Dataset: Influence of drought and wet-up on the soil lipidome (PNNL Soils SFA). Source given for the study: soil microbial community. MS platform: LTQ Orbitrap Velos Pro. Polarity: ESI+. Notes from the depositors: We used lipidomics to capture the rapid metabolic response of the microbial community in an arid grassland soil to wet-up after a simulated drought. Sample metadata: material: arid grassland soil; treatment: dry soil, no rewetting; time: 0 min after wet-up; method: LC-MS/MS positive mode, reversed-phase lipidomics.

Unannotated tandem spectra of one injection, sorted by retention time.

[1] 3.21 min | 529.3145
511.2807 [999],
493.2687 [301],
495.2809 [287],
477.3157 [201],
437.2193 [126],
469.1554 [125],
349.1323 [87],
510.5065 [79],
512.2872 [74],
351.1557 [70],
459.1571 [64],
455.2325 [63],
419.2045 [61],
333.1555 [59],
475.2271 [55],
494.2291 [49],
393.2388 [45],
411.1982 [45],
467.2959 [43],
445.2234 [43],
331.0970 [42],
359.1549 [42]

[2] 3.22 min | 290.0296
272.1907 [999],
273.0934 [822],
271.1071 [605],
247.1708 [167],
262.0850 [135],
243.1842 [134],
255.1823 [126],
214.0584 [101],
217.0854 [101],
258.1006 [101],
215.1105 [85],
261.1789 [84],
220.0843 [83],
229.0406 [72],
231.1345 [71],
245.1520 [68],
233.0594 [67],
211.0912 [64],
236.9633 [63],
230.1682 [60],
171.1792 [59],
205.0042 [56]

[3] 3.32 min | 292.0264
275.1000 [999],
274.0956 [892],
273.0804 [437],
257.1694 [425],
170.0297 [235],
239.2291 [91],
194.0719 [74],
256.2073 [73],
163.0933 [61],
248.1375 [54],
246.0588 [53],
208.0948 [52],
250.0989 [51],
177.1949 [50],
168.1284 [49],
165.0635 [48],
234.2014 [46],
263.1399 [46],
235.1562 [46],
191.1741 [46],
151.0802 [42],
135.1071 [41]

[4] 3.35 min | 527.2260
509.2784 [999],
349.1601 [479],
331.1670 [121],
491.3313 [104],
313.1260 [83],
508.3215 [81],
153.0500 [70],
171.0591 [61],
161.0939 [51],
467.3413 [45],
510.3310 [44],
481.3754 [24],
483.4216 [22],
495.3546 [21],
473.3916 [20],
499.3913 [20]

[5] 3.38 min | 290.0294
272.2144 [999],
273.1464 [633],
271.2921 [242],
255.2584 [190],
229.1866 [111],
245.1841 [87],
237.2698 [83],
254.1749 [82],
227.1670 [72],
258.0901 [69],
230.2924 [67],
247.1974 [61],
192.1733 [57],
194.0500 [51],
220.1181 [47],
163.1967 [42],
270.1406 [40],
187.1938 [38],
178.0941 [38],
244.1823 [37],
167.1929 [35],
152.0735 [31]

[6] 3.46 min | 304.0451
304.0455 [999],
183.1739 [296],
284.0387 [26],
286.0606 [18],
122.0809 [6],
256.2261 [6]

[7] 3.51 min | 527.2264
509.2889 [999],
349.1340 [502],
331.1172 [173],
313.1319 [120],
153.0161 [106],
491.3202 [103],
171.0562 [96],
510.2900 [91],
508.5074 [84],
160.9872 [53],
467.2706 [46],
481.3875 [24],
483.2935 [21],
469.3055 [20]

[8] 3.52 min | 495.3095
495.3135 [999],
477.3004 [740],
393.2412 [310],
135.1165 [239],
459.2893 [239],
411.2520 [215],
343.1895 [122],
409.2363 [119],
133.1009 [119],
391.2264 [113],
375.2318 [95],
341.1749 [86],
407.2557 [82],
421.2369 [80],
325.1790 [79],
121.1007 [79],
435.2520 [79],
323.2364 [78],
109.1009 [78],
341.2470 [77],
351.2273 [75],
147.1167 [75]

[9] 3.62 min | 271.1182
253.1245 [999],
243.1935 [238],
254.1286 [209],
211.1737 [182],
225.2050 [136],
229.1641 [134],
235.1435 [128],
252.2230 [122],
213.1807 [94],
227.2037 [87],
215.1924 [69],
175.1323 [63],
239.1330 [60],
159.1498 [57],
187.0359 [54],
226.1960 [53],
183.1373 [48],
173.1102 [44],
193.1342 [40],
209.2112 [36],
242.1542 [35],
171.1045 [34]

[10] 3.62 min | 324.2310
306.1577 [999],
307.2139 [366],
305.2010 [310],
288.2188 [103],
264.1381 [75],
289.2391 [74],
237.1179 [73],
310.2288 [69],
292.2261 [68],
279.2801 [50],
221.0649 [50],
252.1512 [45],
238.1817 [44],
296.2252 [43],
265.1545 [42],
226.1784 [40],
222.1397 [37],
235.1565 [37],
282.2948 [35],
278.1911 [35],
251.1341 [34],
236.2000 [31]

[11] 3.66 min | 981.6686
850.6249 [999],
737.6039 [821],
666.5776 [217],
595.5236 [186],
963.6740 [150],
624.5154 [135],
482.4055 [88],
553.4497 [69],
755.6136 [58],
613.5560 [55],
851.5394 [39],
738.4041 [35],
709.6267 [35],
369.3396 [32],
981.6666 [31],
511.4456 [29],
692.5640 [28],
684.5860 [27],
719.6403 [25],
567.5068 [25],
550.4736 [23],
440.3529 [22]

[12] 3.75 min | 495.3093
495.3134 [999],
477.3000 [786],
393.2413 [335],
459.2897 [289],
135.1166 [267],
411.2522 [241],
343.1899 [169],
133.1010 [161],
341.1738 [140],
409.2368 [131],
109.1008 [121],
421.2369 [114],
325.1794 [102],
375.2325 [100],
351.2289 [98],
449.3052 [97],
121.1009 [87],
391.2269 [87],
323.2355 [87],
435.2510 [79],
355.1895 [75],
341.2462 [70]

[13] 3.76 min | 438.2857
152.0563 [999],
136.0614 [248],
366.1415 [31],
151.0612 [29],
246.0830 [25],
245.0806 [22],
114.1273 [21],
318.1408 [21]

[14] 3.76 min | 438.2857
152.0119 [999],
420.3128 [431],
421.3112 [108],
136.0322 [65],
402.3499 [60],
366.2478 [45],
419.4551 [34],
403.3202 [28],
410.3553 [28],
392.3652 [26],
378.3031 [23],
406.1007 [22],
380.2296 [21],
318.2275 [20]

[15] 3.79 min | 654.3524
312.1289 [999],
636.4042 [767],
637.3616 [244],
619.3011 [87],
313.0652 [86],
635.5900 [77],
618.3561 [76],
541.3419 [66],
513.1467 [54],
622.3910 [51],
594.4213 [50],
626.2854 [50],
610.4327 [50],
383.2271 [45],
570.2886 [44],
586.4280 [44],
507.3649 [41],
326.0429 [41],
489.2733 [41],
638.5283 [39],
596.3305 [36],
598.2413 [33]

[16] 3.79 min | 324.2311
306.1466 [999],
307.1133 [434],
222.0416 [123],
305.1957 [96],
288.1836 [86],
292.3047 [80],
289.1723 [73],
279.2180 [62],
264.1667 [59],
194.0013 [59],
226.1082 [54],
278.2229 [53],
282.2006 [48],
238.0571 [43],
190.1295 [41],
296.2055 [39],
209.1100 [38],
266.1393 [31],
221.0473 [28],
253.1023 [28],
268.1021 [27],
293.8563 [22]

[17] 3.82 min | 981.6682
850.6193 [999],
737.5284 [801],
963.6193 [210],
666.4634 [197],
595.4434 [186],
624.4559 [128],
482.3511 [81],
553.3653 [65],
755.4569 [59],
613.4434 [51],
851.6486 [42],
738.4878 [40],
964.6876 [39],
709.5782 [33],
369.1938 [32],
440.3718 [32],
945.7494 [30],
511.3373 [30],
822.6829 [28],
684.6096 [28],
500.4135 [25],
692.6544 [24]

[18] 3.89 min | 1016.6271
661.4560 [999],
998.6931 [392],
643.4352 [273],
851.6954 [54],
592.4262 [53],
999.6842 [34],
980.7343 [25],
833.4437 [23],
625.5096 [22],
675.4652 [20]

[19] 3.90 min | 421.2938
403.2834 [999],
385.2732 [157],
301.2157 [72],
319.2261 [45],
367.2621 [31],
357.2786 [21]

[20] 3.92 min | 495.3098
495.3135 [999],
477.3000 [849],
393.2415 [365],
459.2887 [344],
135.1165 [293],
411.2518 [282],
133.1008 [210],
343.1896 [175],
341.1739 [142],
381.2416 [129],
409.2364 [128],
375.2295 [111],
421.2370 [109],
109.1008 [104],
325.1788 [96],
121.1008 [91],
323.2361 [91],
107.0850 [90],
391.2265 [89],
449.3060 [88],
351.2291 [82],
367.2231 [81]

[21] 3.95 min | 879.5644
327.2019 [999],
440.2858 [990],
398.2386 [964],
511.3232 [950],
256.1652 [892],
369.2487 [859],
395.2643 [789],
466.3016 [744],
582.3603 [646],
298.2120 [526],
508.3484 [441],
483.3284 [435],
324.2275 [418],
341.2538 [418],
469.2758 [418],
285.1550 [406],
412.2906 [388],
437.3118 [380],
653.3972 [375],
695.4442 [374],
579.3847 [372],
624.4067 [368]

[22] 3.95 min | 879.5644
861.6419 [999],
766.5664 [981],
808.6096 [493],
851.6315 [363],
737.5632 [350],
834.6115 [321],
695.5259 [287],
624.4920 [150],
582.4544 [146],
653.5051 [124],
511.4239 [99],
721.5721 [82],
666.5604 [82],
763.7607 [79],
862.4587 [66],
692.5662 [45],
553.3812 [40],
440.3541 [38],
748.5438 [31],
843.5767 [31],
719.6949 [29],
790.6310 [28]

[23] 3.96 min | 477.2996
460.2662 [999],
442.2675 [251],
459.4117 [115],
414.2651 [61],
424.2579 [56],
394.1974 [47],
461.2788 [43],
432.2912 [37],
393.2525 [25],
376.2249 [21]

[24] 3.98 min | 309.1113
291.1192 [999],
292.1552 [143],
290.2404 [110],
273.1917 [90],
263.1169 [71],
251.1337 [61],
225.0915 [41],
238.9765 [40],
194.9838 [39],
221.1312 [31],
277.1857 [30],
265.1299 [30],
249.1945 [29],
235.1070 [28],
237.0558 [27],
267.2068 [26],
253.1110 [25],
255.1998 [24],
245.2045 [24],
276.0707 [22],
209.1281 [21]

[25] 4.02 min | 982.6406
609.3958 [999],
425.2642 [665],
591.3859 [451],
538.3478 [449],
296.1964 [318],
496.3116 [310],
356.2424 [309],
510.3571 [287],
397.2430 [282],
627.4067 [266],
314.2072 [243],
328.2477 [242],
478.3011 [221],
201.1231 [203],
369.2489 [193],
581.4017 [184],
409.2805 [162],
173.1282 [161],
310.2153 [159],
443.2745 [150],
338.2321 [144],
427.2907 [144]

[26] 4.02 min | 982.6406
627.4816 [999],
609.4852 [239],
964.6863 [175],
851.6805 [49],
628.1652 [34],
558.4538 [34],
641.4963 [23],
850.6539 [21]

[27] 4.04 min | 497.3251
479.3156 [999],
497.3316 [764],
461.3049 [696],
135.1165 [650],
395.2568 [488],
147.0801 [447],
239.0910 [429],
133.1008 [298],
411.2517 [295],
343.1899 [272],
163.0749 [256],
429.2626 [255],
243.1738 [243],
145.0645 [241],
289.1426 [236],
339.1944 [209],
327.1952 [208],
405.2406 [204],
107.0851 [198],
423.2525 [194],
377.2448 [186],
393.2405 [168]

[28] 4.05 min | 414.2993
396.2799 [999],
395.2774 [403],
397.2078 [208],
414.3008 [176],
358.1913 [97],
346.2469 [60],
386.3049 [57],
378.3313 [57],
330.2759 [55],
379.3144 [52],
329.2114 [50],
357.2698 [43],
368.3148 [41],
377.3414 [32],
354.2857 [31],
369.2501 [31],
370.2662 [29],
344.2082 [29],
345.2181 [26],
355.3010 [25],
327.2359 [25],
371.2383 [24]

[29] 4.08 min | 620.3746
507.3319 [999],
592.4056 [939],
521.3279 [892],
602.4292 [392],
544.4213 [318],
408.2424 [295],
535.3460 [276],
549.3641 [207],
575.3932 [196],
309.1440 [116],
422.2882 [82],
295.1088 [78],
603.4741 [70],
479.2961 [69],
436.2496 [60],
425.3085 [58],
390.2391 [57],
394.3058 [51],
493.3736 [45],
601.7386 [44],
483.3730 [43],
584.4116 [40]

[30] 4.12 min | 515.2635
497.2675 [999],
335.1389 [355],
479.2701 [301],
351.1172 [249],
333.1545 [134],
153.0233 [93],
317.1595 [68],
299.1166 [66],
147.0054 [58],
496.5051 [56],
171.0374 [45],
163.0319 [44],
315.0459 [41],
498.2407 [28],
447.3847 [28],
481.3691 [26],
461.2718 [26],
123.0549 [20]
